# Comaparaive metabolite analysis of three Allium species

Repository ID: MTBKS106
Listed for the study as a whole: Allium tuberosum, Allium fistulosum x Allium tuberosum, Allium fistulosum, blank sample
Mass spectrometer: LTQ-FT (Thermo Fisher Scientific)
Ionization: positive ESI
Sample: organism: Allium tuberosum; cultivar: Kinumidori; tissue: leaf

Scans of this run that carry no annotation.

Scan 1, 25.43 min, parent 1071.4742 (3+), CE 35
972.547	5
978.341	5
995.558	6
1000.738	9
1010.471	7
1014.006	7
1023.881	13
1027.208	15
1032.743	7
1033.521	100
1037.033	6
1049.841	5
1055.549	11
1056.173	10
1305.227	11
1358.778	8
1359.425	6
1361.442	6
1410.192	24
1417.133	9
1418.289	5
1430.302	7
1435.648	6
1443.895	15
1444.636	14
1452.151	6
1453.084	12
1458.020	9
1466.006	11
1466.830	91
1467.786	17
1478.229	7
1500.447	15
1501.190	10
1549.004	23
1549.849	29

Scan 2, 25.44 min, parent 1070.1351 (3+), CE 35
961.181	6
977.629	10
990.918	9
994.644	5
999.963	11
1000.744	8
1008.755	12
1013.734	5
1023.055	32
1026.410	14
1032.455	73
1037.057	13
1051.973	5
1054.888	16
1218.731	13
1304.125	7
1329.924	5
1343.929	8
1357.811	19
1360.479	8
1392.080	5
1400.407	6
1408.844	37
1414.126	12
1415.848	12
1442.825	31
1451.541	20
1456.324	10
1465.479	100
1466.229	41
1476.902	5
1485.642	7
1499.034	7
1499.943	11
1512.529	5
1547.926	39

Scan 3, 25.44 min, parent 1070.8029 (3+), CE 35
968.226	7
977.673	7
994.803	8
999.483	9
1000.648	13
1008.941	8
1017.588	7
1023.351	22
1026.898	18
1027.608	7
1032.577	50
1033.244	77
1036.686	13
1055.314	30
1273.334	7
1304.323	18
1358.280	21
1359.059	11
1360.665	7
1409.365	25
1410.165	25
1416.432	11
1417.207	7
1434.672	7
1443.321	28
1443.973	22
1444.720	7
1451.980	16
1452.621	18
1465.874	87
1466.684	100
1499.925	22
1500.943	7
1539.667	8
1548.392	18
1549.012	30

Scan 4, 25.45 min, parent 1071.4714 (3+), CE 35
978.421	13
995.479	14
1000.977	14
1009.177	9
1010.467	10
1018.073	11
1023.736	16
1024.570	9
1027.298	13
1027.979	9
1032.854	50
1033.520	98
1055.524	22
1056.212	15
1305.133	15
1358.749	14
1359.805	16
1361.117	9
1409.862	27
1410.722	25
1416.261	13
1417.776	8
1435.383	8
1444.198	44
1445.212	9
1452.527	17
1453.342	11
1457.625	16
1466.074	26
1466.846	100
1467.712	28
1491.668	9
1500.321	9
1500.980	17
1548.992	39
1549.743	36

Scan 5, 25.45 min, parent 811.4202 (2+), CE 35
308.196	6
456.262	4
666.019	21
666.947	5
680.149	92
681.049	14
722.695	24
723.585	7
727.919	14
736.409	100
737.077	88
738.066	5
788.124	33
789.022	11
793.169	12
794.206	8
801.756	10
994.570	6
1065.550	14
1066.524	7
1164.562	28
1165.614	18
1166.628	5
1221.593	13
1222.629	10

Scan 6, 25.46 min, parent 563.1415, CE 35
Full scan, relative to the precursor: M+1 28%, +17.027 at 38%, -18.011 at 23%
247.097	11
286.197	11
311.305	15
323.963	20
329.002	69
341.058	11
400.212	13
414.369	12
415.093	16
433.378	14
438.069	13
438.929	33
458.737	22
477.119	19
497.899	14
501.931	31
503.060	12
508.047	11
512.954	11
516.931	29
518.103	17
519.170	65
531.527	43
532.575	12
533.492	100
534.268	38
534.987	12
541.453	14
542.397	30
544.186	20
545.088	50
546.763	14
547.974	11
549.041	31
550.546	29
553.574	46

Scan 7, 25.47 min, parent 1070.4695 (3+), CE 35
971.975	5
995.090	6
999.826	6
1000.455	8
1008.504	7
1013.630	5
1022.999	15
1023.661	5
1026.652	15
1032.711	100
1036.302	6
1055.019	16
1218.803	7
1273.217	6
1304.045	6
1344.211	5
1357.888	10
1358.565	17
1386.860	5
1400.496	7
1409.361	29
1414.475	5
1415.288	5
1416.066	5
1416.717	4
1434.308	6
1442.904	18
1443.837	17
1451.975	12
1456.969	11
1463.458	5
1465.409	40
1466.238	58
1499.939	21
1547.893	11
1548.534	26

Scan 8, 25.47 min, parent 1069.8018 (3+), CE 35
939.665	6
967.935	9
971.708	6
999.727	7
1008.311	8
1022.871	14
1026.236	22
1032.243	71
1035.439	8
1037.059	7
1054.581	12
1055.282	4
1161.922	4
1300.905	6
1303.651	11
1343.670	7
1348.804	9
1357.617	14
1359.398	11
1386.349	6
1391.570	5
1405.247	5
1408.539	21
1409.300	10
1415.680	9
1433.855	6
1442.376	17
1443.127	17
1451.178	12
1456.096	9
1456.850	6
1465.322	100
1485.093	4
1499.038	15
1499.701	12
1547.707	34

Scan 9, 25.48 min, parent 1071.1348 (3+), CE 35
968.713	8
1000.909	12
1003.293	8
1004.674	7
1009.376	17
1010.638	13
1014.330	7
1023.846	11
1027.044	14
1032.886	100
1033.584	44
1036.695	14
1049.821	6
1055.491	24
1304.205	14
1344.304	6
1358.407	25
1359.348	22
1409.390	11
1410.262	20
1415.770	11
1416.537	7
1435.101	8
1442.844	9
1443.953	34
1452.116	13
1452.717	20
1457.483	21
1465.885	46
1466.520	72
1467.219	30
1499.763	9
1500.635	19
1540.150	7
1548.651	24
1549.436	16

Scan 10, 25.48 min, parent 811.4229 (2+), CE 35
665.881	10
666.716	7
680.086	53
681.050	11
722.689	14
727.795	6
736.600	100
737.511	19
787.853	10
788.590	8
793.279	6
794.104	5
802.162	5
1065.455	8
1066.503	5
1164.586	19
1165.621	10
1221.558	7
1222.598	4

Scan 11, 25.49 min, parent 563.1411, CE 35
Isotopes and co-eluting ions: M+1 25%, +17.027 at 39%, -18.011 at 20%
247.132	18
324.065	12
329.099	35
353.096	18
371.094	18
395.169	15
400.278	59
401.195	21
432.068	20
434.329	12
439.210	12
466.839	13
471.336	30
475.469	49
476.099	18
499.941	12
501.027	18
502.083	36
508.361	13
517.074	17
518.182	33
519.210	89
531.329	41
533.393	100
534.062	75
534.940	55
536.961	13
541.017	22
542.543	12
544.344	41
545.130	73
546.980	17
548.028	18
549.252	31
553.825	13
554.642	18

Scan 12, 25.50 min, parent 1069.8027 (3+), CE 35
976.023	6
977.926	13
1000.295	5
1002.957	6
1010.267	6
1013.623	7
1023.076	14
1026.718	10
1032.665	81
1036.839	15
1037.770	7
1046.841	6
1055.032	21
1218.907	7
1304.039	19
1349.374	7
1353.112	6
1358.354	16
1360.246	5
1409.198	18
1410.118	7
1414.824	7
1416.005	5
1442.992	26
1443.705	13
1447.999	5
1451.903	16
1456.449	7
1457.159	8
1465.809	100
1466.677	21
1499.695	18
1500.446	8
1520.466	5
1548.177	21
1548.912	25

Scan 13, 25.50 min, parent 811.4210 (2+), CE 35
666.115	24
680.093	87
681.140	12
722.639	22
727.843	7
736.295	86
737.033	100
737.924	5
788.147	30
789.141	7
793.269	12
794.157	5
801.686	11
994.454	8
1065.544	10
1066.568	6
1164.548	22
1165.669	18
1221.673	11
1222.563	6

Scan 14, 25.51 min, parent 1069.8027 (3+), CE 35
977.854	6
994.021	7
999.148	6
999.896	11
1008.748	7
1009.561	7
1013.428	5
1022.768	6
1026.073	10
1032.306	100
1036.140	6
1049.565	8
1054.620	8
1218.657	5
1272.673	8
1303.813	10
1343.598	7
1348.581	5
1352.610	6
1357.581	22
1385.996	6
1394.714	5
1408.573	23
1409.309	7
1414.097	8
1416.050	7
1428.995	5
1442.474	25
1443.185	12
1451.212	19
1456.388	10
1465.054	73
1465.658	37
1476.528	7
1499.188	25
1547.851	31

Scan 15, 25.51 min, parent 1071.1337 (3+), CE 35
995.507	7
1000.086	5
1000.927	8
1009.279	6
1023.574	12
1027.052	15
1031.275	5
1032.333	4
1033.092	100
1036.477	5
1037.797	6
1047.360	5
1055.439	16
1219.425	5
1304.656	6
1358.995	14
1361.088	4
1409.466	11
1410.196	14
1415.076	4
1416.956	6
1443.400	10
1444.178	14
1452.322	18
1457.466	10
1466.020	51
1466.767	56
1499.623	5
1500.348	11
1500.994	8
1534.046	4
1548.443	10
1549.260	22

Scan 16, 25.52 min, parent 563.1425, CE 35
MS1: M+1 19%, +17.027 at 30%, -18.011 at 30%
205.093	18
247.107	17
324.052	20
325.212	18
329.189	81
338.943	16
353.368	32
370.985	21
395.178	13
400.340	16
415.124	18
421.139	17
439.302	18
441.040	13
450.073	16
457.012	17
475.290	54
477.191	15
502.005	46
503.055	25
515.514	13
516.806	16
518.372	20
519.257	67
520.853	16
524.447	15
526.970	19
531.696	26
533.938	100
534.917	38
544.156	34
545.066	82
549.178	79
549.925	15
553.552	54
554.468	14

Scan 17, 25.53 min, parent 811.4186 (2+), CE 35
308.193	5
666.037	20
666.939	7
679.781	45
680.509	49
722.651	22
728.113	9
736.337	100
737.065	87
788.136	33
788.947	7
793.208	13
794.163	5
801.789	8
994.453	7
995.433	4
1065.558	13
1066.593	7
1164.578	24
1165.564	15
1166.612	6
1221.534	12
1222.608	6

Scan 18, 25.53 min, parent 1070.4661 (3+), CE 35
977.694	8
994.765	14
1000.107	8
1009.149	12
1010.049	13
1013.401	8
1023.179	16
1026.692	46
1031.350	11
1032.385	81
1033.022	90
1036.352	11
1049.155	14
1218.853	16
1304.475	13
1358.165	29
1358.990	10
1359.950	9
1360.649	11
1386.479	8
1409.334	48
1414.909	8
1415.907	17
1443.145	58
1444.138	8
1451.659	20
1452.391	28
1456.828	16
1465.483	100
1466.293	85
1477.288	16
1490.807	8
1499.739	23
1533.666	13
1547.978	23
1548.712	39

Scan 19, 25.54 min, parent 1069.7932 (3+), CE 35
999.697	7
1008.779	5
1013.150	7
1014.151	5
1017.109	6
1026.407	11
1032.374	87
1035.989	8
1036.935	7
1046.438	5
1049.048	5
1049.824	9
1054.910	16
1218.990	4
1272.724	6
1303.988	8
1348.574	7
1357.822	24
1360.319	10
1393.652	5
1408.924	25
1414.415	10
1415.487	5
1416.140	13
1429.134	7
1433.588	4
1442.758	28
1451.212	12
1451.847	9
1456.392	14
1465.516	100
1476.704	5
1499.547	24
1539.202	12
1547.975	17

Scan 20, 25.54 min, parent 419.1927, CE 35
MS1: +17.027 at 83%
217.101	8
229.024	7
252.256	18
253.186	13
258.149	7
264.968	18
275.105	17
288.199	87
311.253	6
313.352	9
315.076	8
317.238	21
331.198	26
337.049	7
340.654	7
341.708	18
343.401	7
348.753	13
357.004	26
359.210	20
370.657	13
372.664	14
373.265	20
373.883	29
378.333	41
379.666	8
391.325	22
394.200	10
395.918	8
396.796	12
398.291	8
400.905	100
401.771	22
403.011	83
404.075	27
404.829	16

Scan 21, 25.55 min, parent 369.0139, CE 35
112.945	5
137.048	7
154.953	100
214.938	26
294.018	9
350.246	6
351.092	9
352.921	30

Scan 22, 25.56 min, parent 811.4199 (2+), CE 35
308.128	4
666.083	17
666.999	5
679.835	47
680.557	53
681.507	4
722.715	25
727.802	9
728.442	5
736.365	95
737.099	100
737.956	6
787.911	14
788.729	17
793.257	14
794.097	6
801.712	11
994.424	8
1065.524	13
1066.499	8
1164.551	29
1165.608	18
1166.659	5
1221.607	10
1222.586	10

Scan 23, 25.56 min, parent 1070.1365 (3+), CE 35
968.281	6
971.977	6
994.573	6
1000.346	5
1007.880	5
1009.173	10
1010.001	8
1017.363	6
1022.951	15
1026.506	10
1032.018	19
1032.671	91
1036.743	7
1055.030	21
1303.790	8
1304.706	9
1358.098	13
1358.913	6
1360.189	7
1386.310	6
1408.901	16
1409.664	18
1416.628	9
1434.606	6
1442.702	20
1443.588	21
1451.360	13
1452.293	11
1456.463	8
1465.716	100
1466.697	22
1499.611	13
1533.752	5
1539.458	6
1547.966	38
1548.750	15

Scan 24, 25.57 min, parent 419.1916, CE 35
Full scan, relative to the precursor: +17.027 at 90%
153.034	12
170.028	7
215.073	8
222.076	16
252.069	12
255.099	10
257.282	7
265.035	15
267.138	9
275.064	21
281.195	8
288.173	100
317.054	8
337.241	13
342.902	7
359.131	43
364.403	10
372.230	9
373.670	21
375.311	8
377.228	39
378.142	76
380.746	10
382.105	8
383.228	29
388.987	7
390.133	11
390.880	17
396.089	35
399.133	12
400.156	22
401.068	93
402.918	96
404.193	41
405.270	8
411.146	15

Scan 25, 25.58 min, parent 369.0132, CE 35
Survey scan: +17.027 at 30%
112.857	5
136.959	5
154.897	100
214.960	31
294.096	5
350.382	8
351.277	5
353.034	24

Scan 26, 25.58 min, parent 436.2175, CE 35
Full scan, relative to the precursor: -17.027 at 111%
192.113	31
195.063	100
201.188	5
224.272	24
243.138	7
254.270	4
268.175	11
289.292	4
312.102	28
323.126	7
329.230	9
339.236	5
351.301	6
356.149	17
364.130	24
374.917	8
381.092	6
382.008	7
386.247	15
387.111	14
392.375	18
393.392	4
394.361	5
400.212	6
404.049	60
404.683	5
406.166	8
407.711	18
417.003	7
417.910	62
418.706	4
419.944	10
421.096	14
422.185	9
431.436	4
432.915	9

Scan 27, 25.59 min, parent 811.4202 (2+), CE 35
666.039	12
680.109	44
680.990	8
722.575	14
736.654	100
737.519	14
787.874	8
788.591	10
793.233	8
793.995	6
801.698	6
1065.505	8
1164.558	15
1165.512	9
1221.585	4
1222.719	5

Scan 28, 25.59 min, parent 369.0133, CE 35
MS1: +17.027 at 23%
112.990	8
137.008	7
154.979	100
215.041	32
350.308	5
352.893	22

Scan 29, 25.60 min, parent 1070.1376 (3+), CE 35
977.328	12
1004.669	11
1009.066	12
1022.848	17
1026.830	20
1032.315	86
1032.968	82
1036.367	21
1055.063	30
1303.681	18
1304.712	11
1352.017	10
1357.855	14
1358.812	18
1387.229	15
1408.814	24
1409.706	28
1415.953	20
1442.473	14
1443.157	28
1444.090	11
1451.429	17
1452.047	19
1456.254	13
1457.223	13
1465.409	100
1466.113	99
1466.754	18
1485.626	13
1490.821	11
1499.490	21
1500.358	25
1533.848	10
1547.470	10
1548.263	51
1549.200	11

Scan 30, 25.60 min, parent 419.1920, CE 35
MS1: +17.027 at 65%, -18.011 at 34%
144.099	21
186.161	4
187.095	11
252.256	5
270.148	20
288.207	100
364.720	4
373.108	5
377.165	6
378.105	10
391.126	5
395.994	6
401.260	21
402.224	7
402.978	14
407.908	4

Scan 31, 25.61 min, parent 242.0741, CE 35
80.038	9
104.971	8
131.163	7
135.064	7
141.087	6
150.975	5
168.131	7
169.083	9
170.850	7
172.201	18
178.232	8
181.231	13
181.995	7
189.065	7
198.027	12
201.034	34
203.973	13
206.150	43
213.185	4
214.148	31
222.018	31
223.984	100
224.959	8
234.017	6

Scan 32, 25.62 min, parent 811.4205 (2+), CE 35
666.114	14
680.109	52
681.083	8
722.651	13
727.697	4
736.603	100
737.543	17
788.145	17
789.078	4
793.269	7
794.122	7
801.739	7
1065.500	7
1066.476	4
1164.565	16
1165.606	10
1221.546	7

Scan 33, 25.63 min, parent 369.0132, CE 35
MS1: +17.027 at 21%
112.950	10
136.957	7
154.890	100
197.229	4
215.054	39
336.863	5
350.316	6
351.206	7
353.061	24

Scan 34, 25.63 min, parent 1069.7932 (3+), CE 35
966.527	6
977.347	7
979.144	6
1000.221	17
1009.051	19
1017.445	8
1023.029	13
1026.423	16
1032.434	100
1045.500	6
1049.754	7
1054.878	23
1146.599	6
1218.856	16
1258.781	6
1301.277	6
1304.085	12
1357.646	14
1358.510	6
1359.858	9
1386.269	11
1408.923	23
1409.761	9
1414.511	7
1415.806	11
1442.727	36
1443.549	12
1451.564	26
1456.496	15
1465.317	84
1466.141	40
1485.395	6
1497.254	6
1499.414	20
1547.849	29
1548.689	6

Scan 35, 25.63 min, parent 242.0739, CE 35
97.052	13
109.070	17
113.979	12
135.090	14
151.996	5
157.911	17
160.138	13
170.891	11
174.108	7
176.064	12
177.052	17
178.157	6
186.225	34
196.164	36
197.914	38
198.992	26
201.059	25
203.971	100
205.202	15
206.230	98
207.128	16
211.113	4
214.223	33
218.954	66
222.145	6
223.062	18
225.009	14
226.276	25
227.271	11
233.049	65

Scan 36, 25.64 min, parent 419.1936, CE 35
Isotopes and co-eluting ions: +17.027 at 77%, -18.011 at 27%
127.041	5
144.128	32
187.105	7
204.975	5
246.170	8
270.157	32
288.157	100
289.233	11

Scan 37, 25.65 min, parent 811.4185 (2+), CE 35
666.075	11
679.887	29
680.613	28
722.411	8
723.151	6
736.611	100
737.544	14
788.178	16
793.188	7
793.981	5
801.698	5
1065.468	6
1066.518	5
1164.561	16
1165.570	9
1221.593	7

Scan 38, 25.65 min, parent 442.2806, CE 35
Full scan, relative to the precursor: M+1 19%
288.184	5
306.178	100

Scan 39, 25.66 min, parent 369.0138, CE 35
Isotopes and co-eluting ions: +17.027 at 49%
113.039	9
137.135	5
154.898	100
215.035	25
327.342	7
350.324	4
351.172	8
353.034	34

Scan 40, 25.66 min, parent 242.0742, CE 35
91.025	16
116.142	15
145.023	13
148.993	14
155.971	6
166.053	19
175.957	6
182.151	14
195.110	10
197.205	5
198.215	15
199.163	17
201.130	33
203.846	17
206.203	37
224.168	100
225.183	14
233.092	24
